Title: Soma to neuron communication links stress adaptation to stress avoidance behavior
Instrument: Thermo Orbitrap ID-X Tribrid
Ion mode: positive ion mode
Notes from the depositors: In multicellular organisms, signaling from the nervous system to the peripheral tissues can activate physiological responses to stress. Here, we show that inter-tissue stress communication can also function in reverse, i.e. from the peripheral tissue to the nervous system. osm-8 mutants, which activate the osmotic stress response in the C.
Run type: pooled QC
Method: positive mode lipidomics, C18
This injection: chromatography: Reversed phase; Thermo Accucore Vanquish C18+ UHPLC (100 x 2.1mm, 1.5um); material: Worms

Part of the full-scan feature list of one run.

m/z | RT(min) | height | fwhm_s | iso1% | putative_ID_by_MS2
469.498 | 14.37 | 1.9e6 | 6 | 31 | C31H65O2+
836.616 | 14.39 | 3.1e6 | 8 | 51 |
658.540 | 14.42 | 9.5e6 | 9 | 49 | DG 38:6, C41H68O5 [M+NH4]+
782.569 | 14.42 | 2.2e6 | 9 | 49 |
838.632 | 14.42 | 2.1e6 | 9 | 49 |
812.616 | 14.47 | 6.3e6 | 11 | 51 | C46H86NO8P [M+H]+
726.543 | 14.47 | 2.4e6 | 9 | 47 | C41H77NO7P+
744.554 | 14.54 | 1.5e7 | 8 | 46 |
706.538 | 14.54 | 3.0e6 | 8 | 44 | PE 33:0, C38H76NO8P [M+H]+
807.658 | 14.60 | 6.9e6 | 9 | 49 | C44H92N2O8P+
732.554 | 14.62 | 1.7e7 | 9 | 45 | PE 35:1, C40H78NO8P [M+H]+
762.601 | 14.62 | 4.0e6 | 8 | 45 | C42H84NO8P [M+H]+
752.559 | 14.70 | 5.8e6 | 8 | 48 | C43H79NO7P+
858.669 | 14.70 | 3.9e6 | 12 | - |
800.616 | 14.75 | 1.5e8 | 9 | 51 | C45H86NO8P [M+H]+
774.600 | 14.75 | 1.3e7 | 12 | 48 |
822.598 | 14.77 | 4.1e6 | 14 | 49 | C45H86NNaO8P+
859.672 | 14.77 | 2.0e6 | 12 | 29 |
658.598 | 14.85 | 2.3e6 | 6 | 46 |
716.559 | 14.88 | 3.0e6 | 11 | 46 | C40H79NO7P+
764.558 | 14.90 | 2.1e6 | 8 | 54 |
672.577 | 14.93 | 3.6e7 | 6 | 43 | C39H78NO7+
700.608 | 14.93 | 2.1e7 | 8 | 47 |
713.604 | 14.93 | 6.6e6 | 8 | 46 |
677.532 | 14.93 | 4.5e6 | 8 | 39 | C39H74NaO7+
742.656 | 14.93 | 4.3e6 | 6 | 51 |
655.551 | 14.93 | 2.4e6 | 6 | 37 | C39H75O7+
483.477 | 14.93 | 2.0e6 | 6 | 38 |
1327.121 | 14.93 | 1.9e6 | 6 | 85 |
732.554 | 14.95 | 9.2e6 | 11 | 44 | PE 35:1, C40H78NO8P [M+H]+
794.569 | 14.95 | 3.1e6 | 9 | 50 | PE 40:5, C45H80NO8P [M+H]+
762.601 | 14.98 | 2.0e6 | 8 | 46 | PC 34:0, C42H84NO8P [M+H]+
728.559 | 15.00 | 5.4e6 | 9 | 44 | C41H78NO7P [M+H]+
770.569 | 15.05 | 5.7e6 | 9 | 48 | C43H81NO8P+
759.637 | 15.08 | 1.4e7 | 9 | 49 | SM 38:1;O2, C43H87N2O6P [M+H]+
826.632 | 15.08 | 1.0e7 | 8 | 52 | C47H88NO8P [M+H]+
754.575 | 15.08 | 3.0e6 | 8 | 48 | C43H80NO7P [M+H]+
786.601 | 15.08 | 2.5e6 | 9 | 49 | C44H85NO8P+
646.541 | 15.08 | 1.8e6 | 9 | 45 | C40H68O5 [M+NH4]+
702.543 | 15.10 | 2.3e6 | 9 | 43 | C39H77NO7P+
752.559 | 15.18 | 9.4e6 | 8 | 48 |
720.554 | 15.18 | 2.2e6 | 8 | 45 | PE 34:0, C39H78NO8P [M+H]+
742.575 | 15.20 | 5.6e6 | 8 | 45 |
772.624 | 15.23 | 4.9e6 | 11 | 47 | PC O-36:2, C44H86NO7P [M+H]+
789.648 | 15.28 | 9.1e7 | 9 | 49 |
758.569 | 15.28 | 2.0e7 | 8 | 47 |
814.632 | 15.28 | 8.7e6 | 11 | 53 | C46H88NO8P [M+H]+
730.575 | 15.28 | 4.4e6 | 9 | 51 |
762.601 | 15.31 | 2.4e6 | 9 | 45 | C42H84NO8P [M+H]+
788.616 | 15.33 | 3.7e7 | 11 | 47 | PC 36:1, C44H86NO8P [M+H]+
732.554 | 15.33 | 1.2e7 | 8 | 45 | PE 35:1, C40H78NO8P [M+H]+
846.669 | 15.33 | 2.5e6 | 9 | 55 |
704.559 | 15.43 | 4.2e6 | 8 | 42 | C39H79NO7P+
728.559 | 15.46 | 3.3e7 | 8 | 45 | C41H79NO7P+
622.541 | 15.48 | 1.9e6 | 6 | 39 | DG 35:3, C38H68O5 [M+NH4]+
754.575 | 15.51 | 2.5e6 | 9 | 47 | C43H80NO7P [M+H]+
690.543 | 15.53 | 3.6e6 | 8 | 43 | C38H76NO7P [M+H]+
804.656 | 15.53 | 3.2e6 | 8 | 52 | C45H90NO10+
821.674 | 15.56 | 2.4e6 | 9 | 53 | C45H94N2O8P+
672.556 | 15.71 | 6.3e6 | 8 | 46 | DG 39:6, C42H70O5 [M+NH4]+
730.575 | 15.76 | 4.0e7 | 8 | 46 |
772.585 | 15.76 | 2.2e6 | 8 | 52 | C43H83NO8P+
1460.142 | 15.76 | 2.0e6 | 6 | 91 |
1476.137 | 15.79 | 1.8e6 | 6 | 90 |
746.569 | 15.81 | 2.5e7 | 8 | 46 |
692.559 | 15.81 | 2.1e6 | 8 | 42 | C38H78NO7P [M+H]+
716.559 | 15.84 | 1.0e7 | 8 | 48 | C40H79NO7P+
776.616 | 15.84 | 6.2e6 | 8 | 52 | PC 35:0, C43H86NO8P [M+H]+
803.663 | 15.84 | 3.4e6 | 8 | 49 |
754.574 | 15.86 | 1.2e7 | 8 | 49 |
786.637 | 15.89 | 5.4e6 | 9 | 55 | C45H89NO7P+
814.631 | 15.92 | 2.9e7 | 8 | 50 | C46H88NO8P [M+H]+
872.685 | 15.92 | 1.9e6 | 8 | 55 |
773.653 | 15.94 | 7.4e7 | 9 | 49 | C44H90N2O6P+
795.635 | 15.97 | 2.9e6 | 8 | 50 |
714.624 | 15.99 | 3.4e6 | 6 | 45 | C42H84NO7+
636.556 | 15.99 | 3.1e6 | 8 | 42 | DG 36:3, C39H70O5 [M+NH4]+
744.591 | 16.04 | 2.2e6 | 8 | 53 | C42H83NO7P+
714.661 | 16.09 | 8.2e6 | 8 | 48 | C43H88NO6+
803.663 | 16.12 | 2.3e7 | 8 | 52 |
786.645 | 16.12 | 2.2e7 | 8 | 52 | C45H88NO9+
669.603 | 16.12 | 1.0e7 | 8 | 47 | C41H81O6+
718.575 | 16.12 | 8.6e6 | 9 | 45 | C40H81NO7P+
727.656 | 16.12 | 5.0e6 | 8 | 46 |
686.629 | 16.12 | 3.9e6 | 8 | 48 | C41H84NO6+
742.575 | 16.12 | 3.6e6 | 17 | 47 | C42H81NO7P+
772.621 | 16.12 | 2.9e6 | 8 | 46 | PC O-36:2, C44H86NO7P [M+H]+
768.634 | 16.12 | 2.1e6 | 8 | 58 | C45H85NO8 [M+H]+
864.647 | 16.12 | 2.0e6 | 8 | 57 | C50H90NO8P [M+H]+
716.559 | 16.14 | 1.1e7 | 8 | 45 | C40H79NO7P+
756.590 | 16.17 | 4.8e6 | 9 | 49 | C43H82NO7P [M+H]+
660.556 | 16.22 | 1.8e7 | 6 | 44 | DG 38:5, C41H70O5 [M+NH4]+
688.588 | 16.22 | 4.1e6 | 6 | 46 |
665.512 | 16.22 | 2.4e6 | 6 | 48 |
731.606 | 16.24 | 3.0e6 | 8 | 47 | C41H84N2O6P+
772.585 | 16.27 | 4.8e6 | 11 | 48 | C43H83NO8P+
734.570 | 16.27 | 1.9e6 | 8 | 50 | PE 35:0, C40H80NO8P [M+H]+
835.690 | 16.32 | 8.3e6 | 8 | 55 | C46H96N2O8P+
744.590 | 16.35 | 2.8e7 | 8 | 46 | C42H83NO7P+
828.647 | 16.35 | 5.8e6 | 9 | 51 | C47H91NO8P+
605.584 | 16.35 | 4.6e6 | 6 | 43 |
679.431 | 16.35 | 2.1e6 | 6 | 47 |
662.572 | 16.35 | 1.9e6 | 8 | 40 |
718.574 | 16.40 | 1.9e7 | 8 | 45 |
802.631 | 16.40 | 1.2e7 | 9 | 50 | PC 37:1, C45H88NO8P [M+H]+
774.637 | 16.40 | 7.5e6 | 9 | 50 | PC O-36:1, C44H88NO7P [M+H]+
728.640 | 16.50 | 1.3e7 | 6 | 48 | C43H86NO7+
741.635 | 16.50 | 4.1e6 | 8 | 49 |
756.590 | 16.50 | 3.9e6 | 6 | 50 | C43H83NO7P+
770.686 | 16.50 | 3.3e6 | 6 | 52 |
705.564 | 16.50 | 3.2e6 | 6 | 43 |
700.608 | 16.52 | 2.4e7 | 6 | 43 | C41H82NO7+
586.540 | 16.52 | 3.1e6 | 6 | 36 |
760.585 | 16.52 | 2.6e6 | 8 | 47 | PE 37:1, C42H82NO8P [M+H]+
558.509 | 16.55 | 6.7e6 | 6 | 36 | C33H68NO5+
775.668 | 16.55 | 4.7e6 | 9 | 53 | C44H91N2O6P [M+H]+
1098.985 | 16.55 | 2.2e6 | 6 | 73 |
730.574 | 16.57 | 1.2e8 | 8 | 46 | C41H81NO7P+
817.679 | 16.57 | 1.2e7 | 8 | 50 |
1460.142 | 16.57 | 1.1e7 | 6 | 90 |
610.577 | 16.57 | 1.0e7 | 8 | 45 | C38H76NO4+
592.566 | 16.57 | 4.7e6 | 8 | 44 |
752.556 | 16.57 | 2.0e6 | 11 | 43 |
525.488 | 16.60 | 4.7e6 | 6 | 33 | C33H65O4+
542.514 | 16.60 | 3.0e6 | 8 | 41 | C33H68NO4+
624.556 | 16.63 | 3.6e6 | 8 | 41 | DG 35:2, C38H70O5 [M+NH4]+
570.546 | 16.63 | 2.4e6 | 8 | 38 |
758.221 | 16.63 | 1.9e6 | 6 | 71 |
787.668 | 16.68 | 1.1e7 | 9 | 52 |
642.603 | 16.68 | 1.1e7 | 8 | 44 | C39H80NO5+
436.342 | 16.68 | 1.8e6 | 52 | 29 | C26H46NO4+
758.606 | 16.73 | 2.7e6 | 8 | 48 | C43H85NO7P+
760.585 | 16.78 | 5.4e6 | 9 | 47 | PE 37:1, C42H82NO8P [M+H]+
756.590 | 16.78 | 4.0e6 | 8 | 47 | C43H82NO7P [M+H]+
732.590 | 16.80 | 8.7e7 | 8 | 45 |
1464.173 | 16.80 | 5.6e6 | 8 | 98 |
800.661 | 16.80 | 5.1e6 | 8 | 53 | C46H90NO9+
817.679 | 16.83 | 4.7e7 | 9 | 50 |
816.648 | 16.83 | 3.9e6 | 9 | 48 | C46H90NO8P [M+H]+
790.631 | 16.83 | 2.3e6 | 8 | 48 | PC 36:0, C44H88NO8P [M+H]+
786.601 | 16.90 | 2.5e6 | 6 | 48 | C44H85NO8P+
832.687 | 16.96 | 4.4e6 | 8 | 54 | C47H93NO10 [M+H]+
718.575 | 16.98 | 2.6e6 | 8 | 44 | C40H80NO7P [M+H]+
849.705 | 16.98 | 2.6e6 | 8 | 54 | C47H98N2O8P+
572.525 | 17.01 | 9.1e6 | 6 | 37 | C34H70NO5+
758.605 | 17.01 | 6.6e6 | 8 | 47 |
600.556 | 17.01 | 5.9e6 | 6 | 39 |
638.572 | 17.01 | 5.7e6 | 8 | 43 | DG 36:2, C39H72O5 [M+NH4]+
1127.016 | 17.01 | 3.1e6 | 6 | 78 |
1059.648 | 17.08 | 3.0e6 | 6 | 76 |
801.684 | 17.11 | 2.2e6 | 9 | 50 |
774.601 | 17.16 | 5.2e6 | 8 | 50 | C43H85NO8P+
814.677 | 17.16 | 3.0e6 | 8 | 50 | C47H92NO9+
744.590 | 17.18 | 1.3e7 | 8 | 47 | C42H82NO7P [M+H]+
594.582 | 17.18 | 4.4e6 | 6 | 41 |
720.590 | 17.18 | 1.9e6 | 9 | 49 | C40H83NO7P+
624.592 | 17.21 | 5.8e7 | 8 | 44 | C39H77NO4 [M+H]+
606.582 | 17.21 | 2.3e7 | 8 | 44 | C39H76NO3+
831.695 | 17.21 | 4.7e6 | 8 | 54 |
646.574 | 17.21 | 3.7e6 | 8 | 42 |
1248.178 | 17.21 | 2.5e6 | 6 | 95 | C78H155N2O8+
669.651 | 17.21 | 2.3e6 | 8 | 45 |
742.655 | 17.24 | 1.2e7 | 8 | 52 | C44H88NO7+
770.687 | 17.24 | 5.5e6 | 6 | 54 |
801.684 | 17.31 | 8.3e6 | 9 | 53 |
656.619 | 17.31 | 3.8e6 | 6 | 44 | C40H82NO5+
742.692 | 17.34 | 7.9e6 | 8 | 52 |
697.634 | 17.34 | 7.2e6 | 8 | 49 | C43H85O6+
714.661 | 17.34 | 3.5e6 | 8 | 45 | C43H88NO6+
740.676 | 17.34 | 2.3e6 | 6 | 49 |
712.645 | 17.34 | 2.1e6 | 6 | 45 | C43H86NO6+
755.687 | 17.36 | 2.3e6 | 8 | 53 |
814.676 | 17.39 | 1.6e7 | 8 | 52 | C47H92NO9+
746.606 | 17.39 | 8.7e6 | 8 | 47 | C42H85NO7P+
774.600 | 17.39 | 2.2e6 | 9 | 55 | C43H85NO8P+
742.598 | 17.39 | 1.8e6 | 8 | 51 |
744.590 | 17.41 | 4.7e6 | 8 | 47 | C42H83NO7P+
831.695 | 17.44 | 8.0e6 | 9 | 53 |
800.616 | 17.46 | 2.7e6 | 8 | 54 | C45H87NO8P+
863.721 | 17.56 | 2.0e6 | 9 | 55 | C48H100N2O8P+
746.606 | 17.59 | 7.8e6 | 8 | 46 | C42H84NO7P [M+H]+
638.608 | 17.59 | 2.0e6 | 8 | 49 |
670.635 | 17.67 | 1.8e6 | 6 | 44 | C41H83NO5 [M+H]+
788.616 | 17.69 | 3.4e6 | 8 | 54 | PE 39:1, C44H86NO8P [M+H]+
828.692 | 17.69 | 2.3e6 | 9 | 53 |
728.640 | 17.69 | 2.2e6 | 6 | 47 | C43H86NO7+
756.671 | 17.69 | 1.9e6 | 6 | 53 |
758.606 | 17.72 | 2.9e6 | 9 | 46 |
608.598 | 17.77 | 2.4e7 | 6 | 44 |
590.587 | 17.77 | 5.3e6 | 6 | 42 | C39H76NO2+
630.580 | 17.77 | 2.1e6 | 6 | 47 | C39H77NNaO3+
638.608 | 17.79 | 1.7e7 | 6 | 43 |
620.598 | 17.79 | 6.0e6 | 8 | 46 |
660.590 | 17.79 | 1.8e6 | 8 | 44 |
652.588 | 17.82 | 3.0e6 | 8 | 44 | DG 37:2, C40H74O5 [M+NH4]+
670.634 | 17.87 | 1.3e7 | 6 | 45 | C41H83NO5 [M+H]+
598.577 | 17.89 | 4.4e6 | 6 | 41 |
828.692 | 17.89 | 4.3e6 | 6 | 52 | C48H94NO9+
553.519 | 17.89 | 3.7e6 | 6 | 39 |
570.546 | 17.89 | 3.2e6 | 6 | 41 | C35H72NO4+
